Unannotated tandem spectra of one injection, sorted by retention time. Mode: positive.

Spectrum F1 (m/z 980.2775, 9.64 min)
# m/z (Th)	Rel. Int.
980.2776	1000
429.0894	118
503.1055	104
355.0692	85
281.0505	81
341.0168	42
221.0835	33
415.0343	21
295.1036	15
963.2473	14
369.1209	10
207.0320	10
147.0656	7
267.0018	6
725.1712	5

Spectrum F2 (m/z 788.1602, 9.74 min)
# m/z (Th)	Rel. Int.
184.0721	1000
603.5171	295
507.4410	267
519.4489	221
185.0749	176
535.4889	171
577.5172	133
509.4430	125
521.4400	116
522.5090	84
494.4876	82
481.4059	81
786.0924	78
647.5156	70
603.5520	68
125.0032	62
647.4850	47
233.1857	42
522.5348	42

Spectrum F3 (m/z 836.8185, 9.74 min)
# m/z (Th)	Rel. Int.
549.4863	1000
577.5151	482
88.1129	202
819.7003	76
651.5342	46

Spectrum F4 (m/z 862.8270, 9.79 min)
# m/z (Th)	Rel. Int.
575.5016	1000
603.5325	664
88.1133	352
577.5170	234
563.4738	124
549.4899	71
845.7079	58
591.4960	47
523.4750	41

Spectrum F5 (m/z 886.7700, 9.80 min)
# m/z (Th)	Rel. Int.
886.7625	1000
577.5197	274
575.5006	139
573.4869	129
869.7256	123
603.5322	77
88.1133	67
601.5146	60
851.7126	57
587.4672	26
339.2906	21
613.4857	19
313.2740	18
605.5471	16
705.5625	14
615.4990	12
551.4979	12

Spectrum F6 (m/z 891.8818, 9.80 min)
# m/z (Th)	Rel. Int.
891.8805	1000
88.1138	112
578.5184	92
804.7776	88
592.4999	64
604.5352	53
577.5165	52
874.7571	48
547.4677	41
591.4992	35
603.5328	27
621.4860	19
576.5040	18
618.5187	17
522.5206	17
809.6548	17
574.4915	16
856.7567	13
605.5455	11
546.4584	10
620.5331	9
622.4798	9
575.4983	8
540.5310	8
593.5100	8
619.5233	7
786.7691	7
573.4916	6

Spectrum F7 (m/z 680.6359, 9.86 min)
# m/z (Th)	Rel. Int.
663.4507	1000
680.6329	283
607.3889	242
551.3218	157
495.2657	128
409.3823	127

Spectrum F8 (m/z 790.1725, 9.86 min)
# m/z (Th)	Rel. Int.
521.4522	1000
547.4642	518
519.4404	321
517.4219	209
649.5157	180
605.5210	171
575.4986	161
605.5588	157
549.4852	152
184.0731	151
491.4114	151
545.4388	103
493.4271	88
521.4942	85
573.4817	69
185.0792	61
545.4677	55
605.5853	46
467.4158	46

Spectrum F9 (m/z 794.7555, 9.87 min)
# m/z (Th)	Rel. Int.
523.4619	1000
522.4590	940
495.4315	608
494.4277	607
549.4794	558
521.4515	541
551.4932	495
577.5098	491
550.4896	382
548.4745	372
576.5059	309
520.4434	237
493.4241	227
579.5240	178
605.5396	148
496.4433	144
497.4453	138
578.5191	119
777.6871	108
547.4716	105
575.5018	79
519.4403	78
604.5362	77
792.1744	41

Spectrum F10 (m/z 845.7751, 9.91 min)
# m/z (Th)	Rel. Int.
574.4893	1000
548.4728	879
573.4857	592
547.4700	583
546.4586	548
602.5212	470
828.7127	393
545.4548	326
576.5040	305
604.5361	226
601.5178	197
575.4999	159
603.5319	90
520.4415	83
810.7000	73
311.2577	45
519.4396	45
843.0354	44
550.4906	40
339.2893	40

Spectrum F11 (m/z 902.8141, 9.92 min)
# m/z (Th)	Rel. Int.
603.5170	1000
629.5126	500
102.1281	445
577.5164	393
563.5040	103
503.3723	101
477.3560	100
620.5332	80
885.8126	56
291.2312	50
591.5276	49
604.5361	48
885.7610	44

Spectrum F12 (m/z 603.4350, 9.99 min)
# m/z (Th)	Rel. Int.
603.4342	1000
197.0814	224
571.4116	29
601.6253	27
585.4387	25
585.4170	23
353.3194	21
237.1129	21
247.2425	21
149.1319	20
265.2538	20
407.3710	20
121.1029	18
231.2086	16
181.0909	15
161.1288	14
521.3767	14
135.1187	13
173.1317	13
509.3785	13
147.1203	12
507.3347	12
163.1520	12
351.3039	11
217.1933	11

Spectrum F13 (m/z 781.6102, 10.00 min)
# m/z (Th)	Rel. Int.
510.4578	1000
508.4419	967
538.4882	891
536.4761	878
781.6016	722
522.4589	684
507.4396	504
564.5081	426
509.4559	422
482.4285	389
524.4739	376
550.4904	375
535.4726	364
496.4435	333
537.4878	329
521.4595	308
481.4233	253
197.0810	246
578.5187	225
523.4783	194
552.5122	191
549.4897	162
563.4999	160
495.4388	155
494.4306	146
493.4253	137
566.5144	124
551.4975	83

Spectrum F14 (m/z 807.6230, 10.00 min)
# m/z (Th)	Rel. Int.
536.4752	1000
508.4446	645
535.4714	507
564.5066	415
522.4592	413
548.4748	411
507.4393	396
562.4901	371
550.4908	370
576.5060	256
534.4594	254
521.4573	207
510.4592	204
547.4711	201
563.5017	190
549.4855	181
561.4857	171
590.5231	162
533.4550	140
509.4542	131
604.5396	128
578.5194	107
575.5010	107
790.6997	94
520.4390	76
589.5150	68
538.4896	67
523.5255	54

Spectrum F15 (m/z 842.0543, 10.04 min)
# m/z (Th)	Rel. Int.
573.4881	1000
837.6938	297
575.5134	235
575.4894	206
233.1874	196
825.7272	157
552.4897	151
553.5178	125
545.4441	120
839.0305	116
545.4661	113
88.1130	109
89.1188	109
554.5286	102
823.7491	97
571.4739	92
543.4222	79
603.5457	71
824.7072	69
825.6732	65
823.7005	60
519.4326	59
569.4478	57
547.4684	56
601.5202	55
339.2769	53
496.4419	43
799.6927	41

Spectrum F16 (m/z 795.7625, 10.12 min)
# m/z (Th)	Rel. Int.
522.4598	1000
550.4908	941
524.4744	932
521.4564	548
496.4435	488
523.4713	482
578.5224	431
549.4870	410
552.5060	343
495.4411	304
577.5186	156
551.5020	155
494.4286	40

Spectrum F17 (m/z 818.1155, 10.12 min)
# m/z (Th)	Rel. Int.
549.4836	1000
547.4675	317
519.4409	244
573.4802	181
521.4496	152
577.5090	133
575.5067	91
575.4892	84
545.4437	76
545.4639	64
573.5059	62
551.4973	61
495.4351	45
563.5060	44
818.1047	42
801.6646	42

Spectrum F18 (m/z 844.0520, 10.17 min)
# m/z (Th)	Rel. Int.
575.5023	1000
573.4880	411
545.4570	354
547.4694	264
521.4560	177
577.5181	114
827.7024	110
571.4733	97
603.5303	79
601.5085	75
549.4779	67
599.5112	46
313.2740	44
809.7189	42
233.1900	42
543.4312	41
601.5321	40

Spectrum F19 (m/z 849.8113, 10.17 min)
# m/z (Th)	Rel. Int.
577.5082	1000
578.5110	883
549.4775	865
550.4819	808
576.5035	640
548.4734	498
551.4920	437
552.4954	328
604.5313	307
605.5403	302
606.5432	288
575.4969	248
832.7372	239
603.5247	207
547.4701	116
602.5173	81
574.4881	74
523.4622	60
579.5215	58
340.2914	48
580.5250	48
847.0477	46
524.4624	43
522.4562	40

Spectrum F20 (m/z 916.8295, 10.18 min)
# m/z (Th)	Rel. Int.
916.8222	1000
603.5331	741
88.1134	370
899.7662	113
617.5100	68
605.5469	58

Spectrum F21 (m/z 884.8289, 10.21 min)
# m/z (Th)	Rel. Int.
575.5019	1000
561.4870	867
585.4870	516
613.5184	456
867.7430	453
615.5344	394
563.5031	264
587.5027	243
599.5028	233
589.5185	156
573.4877	143
627.5316	136
339.2896	130
866.8322	125
849.7289	97
629.5469	96
625.5173	95
601.5162	89
311.2569	82
559.4700	77
611.5005	71
275.2364	70
603.5286	58
289.2531	55
547.4735	52
271.2414	46
257.2263	46
549.4855	46

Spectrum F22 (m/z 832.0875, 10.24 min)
# m/z (Th)	Rel. Int.
355.0718	1000
549.4876	560
561.5035	378
577.5187	345
563.5176	313
563.4978	303
589.5276	271
341.0134	265
547.4953	261
221.0849	261
281.0603	254
578.5173	230
573.4870	191
429.0871	182
281.0445	168
563.4768	151
503.1120	143
813.7160	136
415.0486	130
400.9824	128
577.5427	115
577.1246	115
575.5151	115
561.4720	113
547.4648	112
535.4535	111
533.4564	110
285.2432	108

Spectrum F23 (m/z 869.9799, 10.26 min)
# m/z (Th)	Rel. Int.
601.5179	1000
603.5357	934
547.4710	647
575.5068	593
561.4852	508
589.5215	405
571.4708	377
563.4979	336
573.4791	283
587.5030	271
233.1908	258
573.5009	256
853.7330	241
549.4878	231
599.5024	222
627.5315	174
339.2818	142
597.5026	130
615.5537	106
88.1128	100
615.5134	99
309.2537	84
313.2653	84
782.5615	60
535.4791	56
625.5266	53
589.4940	52
851.7426	47

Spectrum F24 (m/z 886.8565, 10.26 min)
# m/z (Th)	Rel. Int.
587.5017	1000
589.5172	689
601.5184	605
615.5338	441
575.5024	405
869.7568	333
561.4868	173
603.5322	169
563.4973	86
632.6338	61
627.5319	60
868.8431	59
851.7432	55
573.4868	53
604.5981	52
629.5462	52
599.5018	44
617.5441	41
339.2873	40

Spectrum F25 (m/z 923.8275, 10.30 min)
# m/z (Th)	Rel. Int.
578.5215	1000
577.5186	664
906.7606	347
650.5222	318
624.5062	311
600.5058	179
623.5031	159
649.5164	140
599.5045	96
311.2379	93
576.5035	64
654.5502	59
652.5342	57
312.2405	53
602.5183	50
293.2260	41
920.8370	40

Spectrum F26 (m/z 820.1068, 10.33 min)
# m/z (Th)	Rel. Int.
521.4518	1000
551.5124	826
577.5115	726
547.4800	691
575.4909	688
523.4652	622
549.4842	531
548.4851	212
549.5054	142
549.5164	142
578.5363	73
577.5335	73

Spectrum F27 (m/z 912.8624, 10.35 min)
# m/z (Th)	Rel. Int.
613.5179	1000
894.8622	989
895.7757	688
615.5340	551
641.5486	539
575.5002	527
601.5183	440
627.5319	230
589.5179	212
587.4979	211
612.6018	188
603.5298	179
264.2680	139
877.7594	108
561.4867	100
339.2895	71
632.6321	60
563.5065	59
629.5483	55
303.2691	41

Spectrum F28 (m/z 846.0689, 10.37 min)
# m/z (Th)	Rel. Int.
575.4987	1000
577.5136	751
563.4973	740
547.4698	733
577.5348	544
603.5436	521
576.5206	432
573.4678	340
591.5344	246
523.4546	193
546.4928	158
339.2871	124
829.7247	97
547.5095	79
573.4850	54
549.4912	53
184.0722	46

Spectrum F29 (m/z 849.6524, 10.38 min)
# m/z (Th)	Rel. Int.
550.4888	1000
578.5192	934
549.4855	790
576.5049	784
577.5169	654
575.5015	543
604.5366	478
603.5336	220
552.5068	199
832.7454	137
551.5013	119
548.4738	60
313.2741	58
524.4750	57
847.0496	48
339.2903	45

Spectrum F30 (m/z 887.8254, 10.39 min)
# m/z (Th)	Rel. Int.
564.5053	1000
563.5016	604
578.5202	563
588.5051	481
870.7589	370
577.5172	323
587.5012	239
614.5190	236
628.5371	200
602.5200	182
590.5195	175
618.5518	166
869.8470	142
616.5366	138
613.5186	97
852.7474	91
601.5176	82
627.5317	81
604.5359	80
589.5162	77
339.2886	73
617.5471	71
289.2518	70
600.5051	64
576.5065	55
313.2729	51
615.5314	50
340.2923	46

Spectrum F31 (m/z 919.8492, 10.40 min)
# m/z (Th)	Rel. Int.
919.8470	1000
614.8929	567
613.8884	262
615.8911	179
88.1130	167

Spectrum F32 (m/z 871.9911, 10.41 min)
# m/z (Th)	Rel. Int.
603.5336	1000
573.4918	594
601.5212	320
575.5057	243
549.4866	242
589.5242	169
599.5004	156
547.4647	86
551.5025	65
235.2108	64
572.4873	58
339.2916	58
574.4999	54
629.5608	48
313.2728	43
577.5132	42
577.5421	42

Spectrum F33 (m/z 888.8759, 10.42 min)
# m/z (Th)	Rel. Int.
589.5170	1000
603.5330	513
591.5327	215
601.5176	182
563.5006	137
617.5482	117
871.7736	117
575.5000	92
629.5490	80
564.5031	53
565.5082	49
870.8535	42

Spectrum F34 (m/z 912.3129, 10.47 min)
# m/z (Th)	Rel. Int.
589.5159	1000
613.5153	665
603.5281	635
577.5168	506
895.7709	325
627.5334	251
912.3121	195
563.5098	156
591.5341	155
639.5350	139
339.2886	122
905.7593	116
625.5208	110
289.2536	69
601.5134	65
608.8632	63
611.8935	59
615.5454	57
587.5029	55
877.7467	55
629.5508	46
271.2390	43
653.5462	41

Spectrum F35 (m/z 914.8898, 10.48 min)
# m/z (Th)	Rel. Int.
615.5342	1000
603.5346	526
589.5186	295
632.6343	291
897.7903	256
629.5504	241
617.5493	148
896.8801	142
601.5176	105
650.6466	96
591.5314	80
643.5641	63
627.5359	63
563.5015	47
575.4964	45
879.7754	43

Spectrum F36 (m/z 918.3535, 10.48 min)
# m/z (Th)	Rel. Int.
918.3537	1000
613.8907	860
614.8926	69
612.8822	56

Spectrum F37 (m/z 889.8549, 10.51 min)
# m/z (Th)	Rel. Int.
590.5212	1000
604.5370	733
589.5177	660
603.5334	410
592.5369	211
872.7769	193
616.5370	161
564.5063	157
578.5222	152
602.5225	137
618.5518	113
591.5324	111
630.5519	101
563.5026	97
577.5194	85
576.5052	79
615.5352	73
601.5154	69
617.5510	52
339.2883	49
575.5032	42

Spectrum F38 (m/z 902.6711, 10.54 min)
# m/z (Th)	Rel. Int.
603.5323	1000
885.7889	329
605.3251	269
604.5741	128
605.5164	118
604.9509	111
339.2891	87
265.2520	85
575.5034	77
605.7198	70
631.5653	69
899.9346	62
601.6127	60
605.1560	40

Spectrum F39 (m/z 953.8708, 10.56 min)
# m/z (Th)	Rel. Int.
936.8103	1000
630.5532	997
654.5524	671
629.5508	531
628.5382	367
653.5507	308
656.5694	237
604.5375	234
627.5309	203
602.5184	176
603.5319	125
576.5059	122
682.5877	114
339.2895	110
578.5200	98
918.7980	97
601.5197	91
655.5676	89
575.5027	82
680.5659	62
340.2931	60
577.5207	59
632.5716	52
289.2513	49
271.2404	42

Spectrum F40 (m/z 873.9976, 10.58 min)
# m/z (Th)	Rel. Int.
575.4992	1000
603.5277	887
786.5938	800
604.5457	773
591.5237	595
573.4865	516
604.5262	467
576.4939	450
602.5107	360
574.4921	352
574.4725	326
577.5112	313
601.5058	240
630.5498	164
265.2502	159
550.4710	153
573.5009	137
550.4977	115
235.1933	100
184.0733	88
603.5562	80
601.5315	80

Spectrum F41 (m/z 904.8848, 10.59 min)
# m/z (Th)	Rel. Int.
605.5381	1000
604.5355	991
603.5318	570
887.7947	321
579.5242	89
631.5567	85
578.5212	71
630.5516	65
577.5143	59
265.2516	58
901.9319	56
266.2556	51
340.2923	45
606.5491	42

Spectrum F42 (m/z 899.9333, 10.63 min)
# m/z (Th)	Rel. Int.
577.5173	1000
601.5168	860
603.5355	689
576.5114	469
575.4987	419
627.5363	274
602.5185	231
628.5467	219
600.5123	217
629.5522	200
882.7686	180
883.7706	164
630.5559	161
339.2898	153
865.7685	121
599.5068	119
549.4825	114
615.6279	110
883.8062	100
289.2518	98
271.2397	87
604.5439	86
265.2677	80
626.5237	76
600.4837	71
593.5325	64
574.4933	59
882.7990	59

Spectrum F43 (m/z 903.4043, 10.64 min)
# m/z (Th)	Rel. Int.
603.5328	1000
604.5368	637
577.5188	218
578.5220	196
630.5540	170
886.7935	164
629.5502	155
606.5487	75
605.5502	67
265.2528	50
602.5231	43
885.7911	43
339.2900	43

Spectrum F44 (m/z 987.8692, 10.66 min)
# m/z (Th)	Rel. Int.
102.1281	1000
88.1131	183
103.1308	117

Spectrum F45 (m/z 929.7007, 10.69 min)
# m/z (Th)	Rel. Int.
630.5515	1000
604.5357	802
629.5477	772
912.8073	762
603.5322	642
578.5206	414
656.5681	377
577.5179	322
632.5692	266
655.5655	198
894.7992	187
602.5226	159
631.5737	125
339.2895	114
606.5507	99
601.5182	93
628.5385	86
926.8643	73
340.2930	65
291.2685	57
658.5856	56
317.2843	56
265.2528	55
605.5504	54
627.5352	41

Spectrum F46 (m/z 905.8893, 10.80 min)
# m/z (Th)	Rel. Int.
606.5510	1000
605.5477	738
604.5365	737
603.5326	544
578.5215	383
632.5684	361
577.5181	290
631.5655	222
888.8093	219
607.5740	141
902.9433	60
265.2531	57
634.5869	57
580.5372	45

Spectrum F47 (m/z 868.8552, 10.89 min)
# m/z (Th)	Rel. Int.
581.5391	1000
580.5358	900
579.5322	293

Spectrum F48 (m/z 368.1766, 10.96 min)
# m/z (Th)	Rel. Int.
88.1130	1000
89.1166	588
326.2168	65
216.1828	53
164.1503	46
147.1192	43
90.1188	42

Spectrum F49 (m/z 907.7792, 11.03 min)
# m/z (Th)	Rel. Int.
606.5546	1000
608.5692	776
605.5509	675
634.5864	520
607.5666	478
578.5240	407
633.5828	262
577.5200	251
580.5390	197
579.5359	119
662.6169	62
636.6022	54
890.8248	54
552.5101	46

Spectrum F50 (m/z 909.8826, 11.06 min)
# m/z (Th)	Rel. Int.
608.5609	1000
607.5546	893
609.5674	496
606.5511	442
610.5731	401
635.5874	340
636.5911	270
579.5208	252
605.5491	184
580.5338	174
581.5417	147
634.5820	130
578.5209	124
637.6005	71
633.5785	70
638.6045	65
582.5483	63
552.5025	51
577.5127	49
580.5052	47
664.6255	45
627.5269	41
550.4947	41

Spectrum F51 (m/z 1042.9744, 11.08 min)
# m/z (Th)	Rel. Int.
1042.9639	1000
102.1286	131
88.1131	15
1028.8424	7

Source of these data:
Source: Homo sapiens
Study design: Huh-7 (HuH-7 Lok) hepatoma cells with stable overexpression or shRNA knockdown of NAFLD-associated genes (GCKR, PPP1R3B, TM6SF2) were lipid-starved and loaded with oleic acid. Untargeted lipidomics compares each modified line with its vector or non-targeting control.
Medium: delipidated serum DMEM
Method: positive mode QTOF lipidomics
Treatment: oleic acid 200 uM
Strain: HuH-7 Lok
Time: 24 h
Material: cultured hepatoma cells
Genotype: GCKR wild-type overexpression
Dataset: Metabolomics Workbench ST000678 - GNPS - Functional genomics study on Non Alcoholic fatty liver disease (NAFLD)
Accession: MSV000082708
